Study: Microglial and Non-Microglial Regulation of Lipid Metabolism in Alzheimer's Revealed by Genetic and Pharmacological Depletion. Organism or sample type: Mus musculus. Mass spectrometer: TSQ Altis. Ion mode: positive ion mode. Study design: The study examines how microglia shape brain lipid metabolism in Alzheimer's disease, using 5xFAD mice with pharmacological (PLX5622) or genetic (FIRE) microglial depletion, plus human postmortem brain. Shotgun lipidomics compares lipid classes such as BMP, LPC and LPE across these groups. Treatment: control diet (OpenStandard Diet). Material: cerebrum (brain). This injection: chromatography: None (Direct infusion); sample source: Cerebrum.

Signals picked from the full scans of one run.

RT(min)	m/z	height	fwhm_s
5.40	984.8	2.1e5	22
5.40	976.5	1.8e5	6
5.40	974.2	1.8e5	17
5.40	636.4	1.7e5	6
5.40	630.8	1.7e5	4
5.41	706.8	2.1e5	5
5.41	633.7	2.0e5	12
5.41	993.1	1.6e5	5
5.41	992.2	1.5e5	9
5.42	939.7	2.1e5	11
5.42	968.4	1.7e5	14
5.42	670.7	1.7e5	6
5.42	606.3	1.6e5	14
5.42	713.1	1.5e5	5
5.44	988.8	2.1e5	18
5.44	602.8	2.0e5	11
5.44	665.1	1.9e5	33
5.44	964.2	1.9e5	6
5.44	991.0	1.3e5	4
5.45	646.1	2.1e5	19
5.45	625.6	2.1e5	31
5.45	622.8	1.8e5	5
5.45	610.9	1.6e5	7
5.45	621.7	1.6e5	12
5.45	704.9	1.2e5	4
5.46	933.1	2.2e5	22
5.46	656.1	2.1e5	13
5.46	919.1	1.9e5	14
5.46	608.4	1.8e5	45
5.46	636.2	1.8e5	4
5.48	628.4	2.1e5	30
5.48	985.7	2.0e5	18
5.48	967.5	1.8e5	18
5.48	975.9	1.8e5	26
5.48	873.2	1.8e5	6
5.48	893.3	1.8e5	11
5.49	642.9	1.8e5	10
5.49	966.2	1.6e5	12
5.49	979.1	1.6e5	7
5.50	922.7	2.1e5	21
